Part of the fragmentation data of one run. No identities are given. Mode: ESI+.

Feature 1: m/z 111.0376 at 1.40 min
* 87.0011 1000
* 88.0227 241
* 92.0059 145
* 96.0129 338
* 99.0104 869

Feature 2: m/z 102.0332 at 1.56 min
* 79.0152 1000
* 79.0396 78
* 88.0240 404

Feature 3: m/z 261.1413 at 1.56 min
* 132.1007 855
* 133.1017 884
* 139.0494 725
* 167.8259 362
* 179.0664 623
* 187.0596 681
* 191.2069 391
* 198.1120 942
* 203.1105 1000
* 224.8967 783
* 243.0435 754

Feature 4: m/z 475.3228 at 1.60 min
* 165.0176 195
* 230.9801 268
* 239.0896 354
* 249.1542 1000
* 249.1901 79
* 249.7710 348
* 249.8464 305
* 281.0920 421
* 288.9282 378
* 305.0522 85
* 376.8417 165
* 435.7831 207
* 473.1533 213

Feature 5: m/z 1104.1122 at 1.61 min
* 166.0868 214
* 181.0839 471
* 183.0993 1000
* 184.1023 257
* 522.8820 121
* 577.9493 121
* 663.7734 136
* 719.9512 199
* 789.9843 194
* 858.0127 107
* 943.9589 228
* 944.1932 214
* 945.0242 189
* 948.2413 126
* 952.7092 301
* 953.1694 175
* 980.5831 238
* 995.9062 184
* 1040.9523 102
* 1042.1713 160

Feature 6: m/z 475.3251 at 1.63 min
* 249.1597 1000
* 250.1577 250
* 258.3066 153
* 267.1740 322
* 294.1112 81
* 300.0077 208
* 344.8499 169
* 349.9111 72
* 357.0233 165
* 363.1607 322
* 365.1295 233
* 416.9963 182
* 436.1692 195
* 459.0937 212

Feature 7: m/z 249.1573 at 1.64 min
* 114.0894 183
* 115.0917 172
* 118.0795 172
* 136.0745 403
* 150.9756 194
* 154.0838 52
* 181.0002 116
* 191.1217 202
* 205.0358 123
* 209.9726 134
* 230.9077 164
* 246.1525 179
* 249.1570 1000

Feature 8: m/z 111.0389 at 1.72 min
* 74.9718 421
* 87.0032 881
* 88.0209 881
* 91.0284 697
* 94.0113 460
* 96.0071 829
* 97.0305 697
* 99.0148 1000
* 106.0343 645

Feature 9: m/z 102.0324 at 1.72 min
* 79.0149 1000
* 88.0228 588

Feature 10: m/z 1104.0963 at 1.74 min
* 175.0275 180
* 179.0479 150
* 180.0574 41
* 181.0859 177
* 182.1226 190
* 183.1010 1000
* 183.1274 170
* 253.1917 48
* 325.2073 136
* 452.9683 85
* 454.8487 204
* 734.7975 136
* 761.2144 133
* 763.8163 201
* 834.0185 156
* 834.0816 48
* 850.7562 82
* 856.3026 201
* 869.5937 119
* 882.4024 126
* 884.8193 119
* 906.2350 122
* 944.0150 170
* 944.9886 109
* 955.6025 65
* 973.1780 99
* 1007.9005 153
* 1010.1359 44
* 1045.8015 139
* 1062.9329 99

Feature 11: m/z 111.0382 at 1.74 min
* 81.9341 475
* 87.0000 750
* 88.0209 387
* 97.0285 962
* 97.8704 650
* 99.0124 725
* 111.0376 1000

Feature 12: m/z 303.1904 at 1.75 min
* 113.0591 1000
* 116.0716 600
* 172.0630 160
* 199.0598 152
* 213.0779 272
* 234.1939 360
* 243.0312 104
* 244.9844 552
* 245.2739 168
* 263.9702 296
* 266.8916 336
* 279.8971 256
* 283.0254 344
* 285.0670 464
* 285.2706 312
* 288.1890 280
* 298.9518 240
* 303.1923 712

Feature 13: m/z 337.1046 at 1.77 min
* 101.0583 677
* 125.0599 1000
* 163.1258 661
* 181.0831 877
* 189.0196 400
* 191.1794 831
* 194.1262 631
* 198.1799 646
* 205.1697 631
* 225.9921 723
* 249.0616 661
* 252.0730 154
* 275.1942 877
* 302.9001 754
* 311.0641 800
* 316.9114 508
* 335.1621 800
* 335.1876 616

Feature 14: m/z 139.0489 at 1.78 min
* 84.9575 267
* 102.9710 600
* 116.9632 200
* 116.9890 309
* 120.9482 291
* 133.1384 36
* 139.0481 1000

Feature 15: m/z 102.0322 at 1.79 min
* 79.0007 406
* 79.0149 420
* 88.0219 1000
* 94.0421 42
* 97.0265 399

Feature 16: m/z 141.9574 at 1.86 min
* 83.0498 930
* 85.0601 718
* 102.0278 916
* 102.9757 972
* 111.0375 817
* 116.9631 563
* 118.0405 845
* 123.0427 634
* 125.0909 1000
* 139.9885 648

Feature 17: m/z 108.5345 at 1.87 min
* 77.9967 729
* 86.0143 643
* 90.9506 786
* 96.0050 1000

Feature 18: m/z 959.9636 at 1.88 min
* 221.0702 462
* 251.0796 462
* 266.9302 403
* 297.7839 471
* 306.0877 328
* 325.1996 353
* 335.3985 50
* 442.9876 588
* 455.1916 252
* 508.0872 294
* 522.2229 50
* 531.0731 336
* 534.9742 353
* 585.1688 311
* 660.7038 160
* 665.0491 277
* 668.2827 193
* 671.9415 521
* 688.0735 269
* 752.6376 319
* 758.6650 126
* 823.1622 260
* 895.8746 286
* 909.6840 50
* 958.1777 403
* 959.9560 1000

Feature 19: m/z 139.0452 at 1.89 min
* 84.9566 448
* 98.9846 504
* 102.9684 1000
* 116.9689 960
* 120.9809 272
* 121.0355 496
* 121.9646 192

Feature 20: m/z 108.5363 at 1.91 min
* 77.9985 257
* 87.0033 333
* 95.2295 181
* 96.0080 324
* 97.7917 71
* 98.5103 1000

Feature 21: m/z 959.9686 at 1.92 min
* 132.9867 482
* 212.1646 53
* 297.9281 53
* 389.0644 482
* 402.1754 351
* 449.0796 272
* 453.0482 237
* 453.8483 149
* 466.1357 430
* 472.5007 53
* 523.9691 290
* 565.9831 316
* 597.8943 333
* 655.2938 368
* 675.0631 316
* 713.9473 281
* 747.9171 333
* 762.0970 351
* 817.9294 491
* 829.2080 132
* 836.4307 465
* 839.6591 324
* 851.2252 368
* 865.9388 474
* 902.7845 316
* 905.0317 438
* 918.1099 290
* 956.3022 140
* 957.9936 167
* 959.9813 1000

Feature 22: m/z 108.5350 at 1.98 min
* 85.0822 43
* 90.9487 428
* 97.5134 600
* 97.9333 286
* 98.5106 1000
* 99.5333 528

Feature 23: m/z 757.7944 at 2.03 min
* 168.0938 654
* 196.0726 500
* 213.0894 372
* 237.0898 743
* 244.1356 795
* 266.0640 474
* 276.1448 410
* 298.1204 385
* 323.1384 692
* 332.0324 590
* 341.1353 641
* 365.1829 872
* 383.0767 436
* 400.1887 410
* 412.1636 487
* 416.1484 308
* 455.2302 385
* 456.8816 526
* 479.7318 462
* 526.0053 397
* 539.2502 500
* 563.0502 474
* 572.9473 539
* 576.0349 513
* 577.2092 385
* 605.1592 680
* 634.8314 487
* 637.4386 667
* 640.1719 333
* 674.8104 346
* 682.1216 885
* 683.1708 1000
* 692.2678 718
* 695.2995 718
* 714.8987 757
* 743.2438 423

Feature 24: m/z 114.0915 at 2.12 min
* 86.1971 133
* 114.0901 1000

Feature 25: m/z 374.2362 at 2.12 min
* 107.0644 345
* 133.0871 493
* 143.1320 176
* 149.0570 225
* 156.0866 338
* 179.0850 458
* 182.1286 401
* 195.1191 303
* 199.1719 260
* 213.0778 289
* 223.1235 331
* 227.2041 556
* 227.8818 416
* 229.7372 296
* 275.1184 401
* 292.0013 451
* 302.1153 401
* 313.1362 486
* 314.1889 310
* 314.9258 253
* 321.1795 416
* 328.8704 373
* 331.0551 282
* 351.0276 218
* 357.0159 310
* 357.2152 1000
* 358.2090 430
* 363.2556 394
* 364.1807 70
* 372.1755 218
* 372.2139 176

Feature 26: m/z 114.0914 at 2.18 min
* 83.0626 542
* 114.0910 1000

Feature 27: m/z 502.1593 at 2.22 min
* 137.0636 274
* 138.0602 253
* 159.1088 274
* 176.1575 247
* 177.0610 295
* 179.0664 237
* 183.1165 284
* 197.0817 158
* 205.1583 242
* 215.0527 289
* 245.0714 216
* 253.0872 247
* 258.1022 274
* 270.8781 226
* 279.0495 337
* 285.1563 242
* 286.1138 174
* 310.1672 231
* 317.0757 189
* 318.1123 168
* 319.1449 242
* 321.0334 300
* 339.9724 258
* 362.1538 263
* 373.0965 284
* 412.0586 279
* 413.1852 200
* 416.3877 247
* 449.0545 268
* 450.2137 295
* 461.0083 200
* 471.1019 231
* 471.1321 289
* 484.3669 200
* 492.2299 352
* 502.1604 1000

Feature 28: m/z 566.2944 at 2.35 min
* 115.0831 235
* 121.0858 195
* 152.9876 249
* 167.0720 273
* 183.1134 177
* 185.0881 222
* 187.0676 215
* 187.1057 198
* 192.0791 181
* 198.1042 218
* 229.1347 171
* 231.1009 249
* 232.1386 188
* 239.1511 689
* 257.1320 181
* 296.1601 205
* 298.9857 164
* 313.1288 225
* 321.1543 222
* 325.1351 198
* 332.2060 160
* 339.1478 191
* 347.1386 171
* 348.1690 164
* 363.1378 167
* 372.0601 215
* 403.2259 413
* 404.2254 212
* 408.1533 276
* 440.1303 167
* 465.1402 167
* 499.1293 174
* 556.9108 188
* 562.9883 198
* 564.1282 191
* 566.2917 1000

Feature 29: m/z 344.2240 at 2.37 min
* 84.0474 352
* 89.0616 317
* 93.0633 430
* 105.0273 416
* 107.0560 472
* 108.0538 408
* 133.0852 817
* 153.0981 331
* 163.0767 605
* 169.1009 444
* 185.0762 697
* 186.0357 338
* 186.1306 416
* 187.1042 408
* 187.1246 359
* 192.0239 331
* 197.0869 591
* 214.1221 359
* 215.1224 324
* 221.1499 317
* 233.1360 486
* 241.1038 394
* 246.1392 373
* 247.1279 394
* 251.8454 324
* 263.0629 359
* 269.0877 563
* 283.0115 394
* 283.2188 380
* 308.9356 317
* 309.1697 416
* 311.1425 521
* 318.6651 373
* 327.1991 1000
* 328.2065 768
* 330.1545 359

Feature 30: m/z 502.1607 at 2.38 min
* 120.0642 657
* 147.0757 753
* 169.0485 589
* 186.8827 877
* 190.1416 493
* 193.0473 589
* 195.1160 507
* 207.0644 534
* 244.1259 712
* 252.9919 740
* 257.8145 205
* 265.1370 644
* 317.0596 192
* 319.1657 288
* 322.8985 822
* 352.1192 438
* 371.1057 904
* 375.1338 781
* 384.1780 603
* 430.8748 589
* 432.8661 671
* 440.2134 699
* 451.9948 233
* 461.2253 671
* 472.1114 343
* 473.1183 548
* 481.1602 699
* 485.0970 507
* 490.7396 644
* 493.8535 192
* 494.7773 383
* 495.1311 301
* 495.2151 945
* 502.1603 1000

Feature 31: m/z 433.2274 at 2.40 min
* 116.0747 301
* 133.1015 659
* 152.9384 545
* 155.8953 545
* 157.0665 333
* 157.1288 415
* 174.1079 455
* 175.0719 350
* 179.0688 398
* 185.0545 398
* 185.1692 415
* 187.1057 382
* 195.0772 366
* 203.0592 317
* 217.0891 504
* 221.0820 406
* 231.1770 504
* 233.0784 512
* 247.1325 366
* 254.1380 342
* 256.1298 512
* 274.1353 423
* 284.1248 1000
* 290.8845 358
* 302.1285 911
* 302.9517 480
* 303.1282 333
* 312.0462 374
* 337.1007 512
* 353.1683 301
* 385.1451 366
* 396.2253 504
* 413.1928 366
* 423.0950 317
* 426.1386 455
* 433.2261 342

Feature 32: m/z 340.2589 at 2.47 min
* 82.0295 169
* 96.0422 134
* 112.0138 104
* 115.0883 268
* 126.0847 114
* 139.0518 129
* 140.0687 43
* 159.0536 119
* 171.0111 111
* 192.0821 114
* 209.1654 321
* 210.1484 96
* 224.0777 119
* 227.1815 134
* 228.9862 86
* 253.8722 205
* 259.0389 157
* 260.0221 51
* 265.1439 124
* 269.0490 76
* 278.0642 99
* 297.0608 114
* 297.7293 91
* 297.9008 124
* 305.0582 162
* 315.0493 53
* 321.1475 119
* 322.0637 96
* 322.1671 111
* 322.2421 487
* 322.2859 99
* 323.0670 86
* 323.2544 149
* 325.1498 149
* 332.6558 157
* 340.2606 1000

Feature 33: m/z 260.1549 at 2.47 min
* 86.0310 469
* 93.0692 503
* 95.0473 329
* 96.0422 329
* 100.0357 448
* 125.0977 315
* 132.1017 364
* 146.0435 287
* 146.0771 413
* 167.1107 392
* 169.0869 881
* 181.0885 245
* 195.9837 315
* 197.1253 1000
* 206.2303 392
* 207.1020 364
* 209.1180 343
* 214.0830 476
* 214.1433 461
* 225.1076 308
* 243.1336 804
* 243.1923 336
* 243.3070 140
* 244.1419 315
* 245.1442 832
* 253.0746 294
* 260.1535 287

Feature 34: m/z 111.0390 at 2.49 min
* 87.0020 472
* 88.0235 179
* 91.9563 57
* 96.0084 557
* 97.0324 1000

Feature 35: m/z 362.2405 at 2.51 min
* 105.0335 71
* 116.0726 64
* 119.0926 75
* 121.0225 61
* 123.0428 40
* 147.0493 64
* 163.0753 65
* 164.0869 57
* 181.0429 52
* 184.1131 59
* 192.0792 44
* 199.0811 68
* 205.1241 62
* 209.0487 65
* 211.0744 54
* 224.0865 46
* 225.0815 48
* 225.1203 69
* 232.0721 47
* 244.1386 46
* 251.2940 43
* 262.2868 54
* 264.0411 43
* 265.0952 47
* 283.0720 56
* 283.9892 44
* 286.1104 55
* 287.1570 134
* 292.0692 54
* 297.0607 67
* 322.0706 47
* 345.2265 40
* 346.1395 54
* 359.8497 67
* 360.2646 44
* 362.2405 1000

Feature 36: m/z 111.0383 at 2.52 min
* 79.0166 709
* 88.0208 759
* 90.0052 759
* 96.0070 253
* 97.0287 1000
* 99.0132 810
* 102.0339 848
* 109.0377 886
* 111.0417 684

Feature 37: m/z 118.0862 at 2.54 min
* 100.9965 312
* 118.0852 1000

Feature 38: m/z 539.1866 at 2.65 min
* 137.0850 336
* 163.0727 293
* 175.0290 250
* 181.0456 192
* 181.1232 221
* 199.0596 197
* 207.1019 216
* 212.0980 221
* 228.1279 250
* 248.0712 269
* 255.0993 183
* 263.1664 308
* 265.0790 293
* 269.0326 255
* 279.0893 298
* 281.1455 260
* 302.0945 212
* 303.1215 245
* 309.1247 216
* 311.9728 192
* 324.9955 274
* 377.0155 317
* 461.2344 289
* 469.1578 221
* 477.0749 231
* 486.1622 260
* 516.5059 312
* 519.1251 192
* 519.2836 264
* 523.1094 192
* 526.8945 192
* 535.2367 303
* 535.2919 269
* 536.7924 289
* 537.3544 216
* 539.1834 1000

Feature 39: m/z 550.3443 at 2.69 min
* 89.0571 365
* 101.0642 211
* 133.0865 646
* 133.9722 174
* 145.0835 194
* 189.1147 217
* 195.1227 167
* 207.1204 261
* 212.1095 194
* 219.0090 157
* 219.1031 221
* 220.9520 164
* 221.1500 204
* 225.1113 187
* 236.1142 167
* 239.1418 171
* 284.1773 231
* 291.0202 174
* 302.1911 207
* 307.1181 177
* 313.1781 234
* 322.9773 174
* 335.1401 171
* 383.2376 181
* 393.2554 174
* 414.1796 171
* 488.2726 224
* 489.2570 171
* 513.0057 164
* 525.9821 171
* 526.9947 254
* 527.9809 171
* 533.3133 850
* 534.3109 441
* 542.2545 164
* 550.3419 1000

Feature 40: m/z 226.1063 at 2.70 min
* 101.0582 342
* 127.0776 469
* 127.1090 342
* 143.1081 522
* 152.1135 406
* 153.0934 360
* 168.1426 189
* 173.1283 450
* 181.0562 757
* 181.1606 135
* 191.1436 585
* 191.1628 252
* 197.9784 117
* 207.0932 387
* 207.1404 648
* 208.1330 504
* 209.1494 450
* 215.0379 450
* 226.1075 1000

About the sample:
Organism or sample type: Homo sapiens
Mass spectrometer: maXis
Clinical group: healthy
Treatment: personal products resumed
Method: C18 positive ESI, maXis Q-TOF
Material: skin swab, Foot
Time: week 9
Dataset: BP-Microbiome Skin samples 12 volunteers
